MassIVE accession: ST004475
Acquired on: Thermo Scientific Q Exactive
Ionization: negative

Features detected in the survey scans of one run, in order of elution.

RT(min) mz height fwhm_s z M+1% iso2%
2.61 99.009 2.0e5 21 - - -
2.61 159.905 1.4e5 5 - - -
2.61 191.020 9.8e4 8 - - -
2.61 186.925 8.4e4 4 - - -
2.61 116.044 6.9e4 56 - - -
2.61 261.055 5.9e4 5 - - -
2.61 97.965 5.9e4 5 - - -
2.61 281.036 5.0e4 5 - - -
2.61 326.111 4.5e4 9 - - -
2.61 206.040 3.9e4 7 - - -
2.61 258.921 3.8e4 7 - - -
2.61 215.104 3.5e4 4 - - -
2.61 162.982 3.5e4 21 - - -
2.62 132.900 2.8e5 4 - - -
2.62 158.847 2.2e5 8 - - -
2.62 137.892 1.8e5 5 - - -
2.62 124.988 1.4e5 8 - - -
2.62 243.010 1.3e5 179 - - -
2.62 112.988 1.2e5 10 - - -
2.62 280.076 1.1e5 3 - - -
2.62 111.009 1.1e5 7 - - -
2.62 119.976 1.0e5 6 - - -
2.62 156.866 8.7e4 7 - - -
2.62 243.103 8.6e4 4 - - -
2.62 83.049 7.4e4 7 - - -
2.62 145.014 7.2e4 7 - - -
2.62 242.042 6.3e4 17 - - -
2.62 189.861 6.3e4 6 - - -
2.62 218.206 6.0e4 5 - - -
2.62 151.874 6.0e4 8 - - -
2.62 319.056 5.9e4 5 - - -
2.62 130.992 5.6e4 4 - - -
2.62 250.048 5.6e4 5 - - -
2.62 165.981 5.0e4 8 - - -
2.62 252.045 4.7e4 5 - - -
2.62 138.890 4.3e4 5 - - -
2.62 317.059 4.2e4 4 - - -
2.62 162.906 3.8e4 8 - - -
2.62 180.860 3.7e4 7 - - -
2.62 223.997 3.4e4 5 - - -
2.62 159.030 3.3e4 7 - - -
2.63 167.837 3.7e5 7 - - -
2.63 389.291 2.9e5 60 1 24 -
2.63 213.052 1.3e5 12 - - -
2.63 154.869 1.3e5 7 - - -
2.63 171.832 1.2e5 7 - - -
2.63 157.863 1.1e5 7 - - -
2.63 330.919 9.7e4 7 - - -
2.63 176.836 9.7e4 5 - - -
2.63 197.897 9.3e4 7 - - -
2.63 150.887 7.4e4 10 - - -
2.63 332.916 4.5e4 7 - - -
2.63 199.895 4.4e4 7 - - -
2.63 169.835 4.2e4 7 - - -
2.63 116.934 3.9e4 4 - - -
2.63 173.843 3.9e4 4 - - -
2.63 282.985 3.8e4 4 - - -
2.64 172.842 2.9e5 5 - - -
2.64 169.833 2.8e5 9 - - -
2.64 174.839 2.6e5 5 - - -
2.64 166.051 1.8e5 17 - - -
2.64 236.005 8.4e4 32 - - -
2.64 136.040 7.5e4 58 - - -
2.64 171.831 7.4e4 7 - - -
2.64 303.233 5.5e4 29 - - -
2.64 228.026 5.1e4 18 - - -
2.65 140.964 3.0e5 8 - - -
2.65 140.994 2.2e5 17 - - -
2.65 417.322 8.6e4 45 - - -
2.65 179.842 6.3e4 10 - - -
2.65 211.036 5.2e4 12 - - -
2.65 210.842 5.1e4 9 - - -
2.65 173.829 4.7e4 8 - - -
2.65 199.714 4.5e4 7 - - -
2.65 134.844 4.4e4 4 - - -
2.65 221.852 3.7e4 9 - - -
2.66 196.811 1.8e5 8 - - -
2.66 127.997 6.1e4 30 - - -
2.66 77.015 4.4e4 68 - - -
2.66 248.973 4.0e4 60 - - -
2.67 142.991 9.2e4 14 - - -
2.67 177.845 7.5e4 8 - - -
2.67 83.001 7.0e4 4 - - -
2.67 141.995 3.5e4 20 - - -
2.68 84.028 1.8e5 101 - - -
2.68 268.801 7.4e4 9 - - -
2.68 270.798 5.6e4 9 - - -
2.69 266.804 5.4e4 8 - - -
2.70 179.038 1.4e5 10 - - -
2.70 139.998 1.1e5 18 - - -
2.70 83.001 7.7e4 15 - - -
2.70 118.030 3.3e4 34 - - -
2.71 157.037 2.7e5 9 - - -
2.71 130.059 5.0e4 42 - - -
2.72 119.947 3.6e5 16 - - -
2.72 189.858 6.6e4 14 - - -
2.72 123.989 4.0e4 22 - - -
2.73 121.944 1.2e5 18 - - -
2.73 187.861 8.4e4 17 - - -
2.73 177.039 3.5e4 18 - - -
2.74 80.965 4.3e4 7 - - -
2.74 198.892 3.3e4 8 - - -
2.75 157.087 2.4e5 182 - - -
2.77 111.020 2.2e5 41 - - -
2.77 155.010 1.0e5 8 - - -
2.78 127.001 2.3e5 24 - - -
2.79 162.042 4.9e4 7 - - -
2.79 176.002 4.1e4 9 - - -
2.80 139.020 4.2e4 31 - - -
2.81 140.963 2.9e5 5 - - -
2.81 183.103 8.9e4 184 - - -
2.81 164.004 7.8e4 4 - - -
2.81 171.027 4.6e4 8 - - -
2.81 112.015 3.4e4 35 - - -
2.82 115.021 1.1e5 11 - - -
2.82 202.026 5.5e4 25 - - -
2.82 187.042 5.0e4 7 - - -
2.82 232.975 4.6e4 25 - - -
2.82 201.058 3.7e4 6 - - -
2.83 141.070 3.0e5 13 - - -
2.83 219.077 8.4e4 15 - - -
2.83 222.937 4.3e4 17 - - -
2.84 155.874 3.7e5 18 - - -
2.84 299.006 3.9e4 20 - - -
2.85 157.872 1.3e5 17 - - -
2.85 138.860 1.3e5 27 - - -
2.85 133.031 9.1e4 11 - - -
2.86 223.020 3.5e5 24 - - -
2.86 224.803 4.0e4 25 - - -
2.86 123.946 3.7e4 31 - - -
2.86 132.917 3.3e4 26 - - -
2.87 141.071 3.1e5 7 - - -
2.87 174.992 7.9e4 28 - - -
2.87 305.023 5.1e4 15 - - -
2.87 159.869 4.9e4 19 - - -
2.87 279.233 3.5e4 58 - - -
2.88 143.991 9.5e4 17 - - -
2.88 204.971 5.9e4 15 - - -
2.88 168.013 5.0e4 16 - - -
2.88 121.072 4.5e4 81 - - -
2.89 182.922 7.3e4 13 - - -
2.89 157.871 7.1e4 17 - - -
2.89 103.025 4.8e4 17 - - -
2.90 180.923 1.8e5 20 - - -
2.90 164.984 3.8e4 18 - - -
2.91 165.038 1.9e5 19 - - -
2.91 136.862 1.6e5 32 - - -
2.91 160.936 1.5e5 16 - - -
2.91 164.042 9.7e4 17 - - -
2.91 243.103 7.9e4 9 - - -
2.91 218.006 7.2e4 24 - - -
2.92 171.103 2.5e5 183 - - -
2.92 142.998 2.0e5 3 - - -
2.92 138.988 1.3e5 20 - - -
2.92 203.023 6.7e4 26 - - -
2.92 158.989 5.3e4 28 - - -
2.92 307.095 5.0e4 12 - - -
2.92 156.067 3.4e4 33 - - -
2.93 244.100 3.2e5 9 - - -
2.93 179.038 1.7e5 14 - - -
2.93 88.040 1.5e5 16 - - -
2.93 300.106 6.9e4 8 - - -
2.93 133.051 6.0e4 26 - - -
2.93 159.939 4.5e4 16 - - -
2.93 89.052 4.4e4 6 - - -
2.94 143.021 2.2e5 30 - - -
2.94 158.939 9.9e4 21 - - -
2.94 161.082 7.9e4 17 - - -
2.94 328.078 5.5e4 10 - - -
2.94 219.101 4.4e4 7 - - -
2.94 142.066 3.4e4 7 - - -
2.94 72.009 3.4e4 23 - - -
2.95 146.082 2.2e5 8 - - -
2.95 177.077 1.1e5 14 - - -
2.95 437.214 5.7e4 4 - - -
2.95 157.077 4.9e4 17 - - -
2.95 159.103 4.9e4 76 - - -
2.95 118.066 4.6e4 9 - - -
2.95 173.118 4.1e4 92 - - -
2.95 80.917 3.8e4 23 - - -
2.95 249.049 3.8e4 7 - - -
2.95 87.020 3.3e4 26 - - -
2.96 175.025 2.1e5 13 - - -
2.96 162.056 1.6e5 10 - - -
2.96 285.086 1.2e5 6 - - -
2.96 253.031 1.1e5 22 - - -
2.96 151.026 8.7e4 7 - - -
2.96 222.030 7.4e4 15 - - -
2.96 246.981 7.1e4 17 - - -
2.96 158.061 6.6e4 8 - - -
2.96 165.069 6.4e4 6 - - -
2.96 216.088 5.3e4 15 - - -
2.96 305.161 4.1e4 21 - - -
2.96 137.991 3.3e4 18 - - -
2.97 116.051 1.5e5 6 - - -
2.97 144.045 1.4e5 14 - - -
2.97 181.009 6.9e4 17 - - -
2.97 191.092 4.9e4 15 - - -
2.97 283.972 4.1e4 8 - - -
2.97 322.077 3.5e4 11 - - -
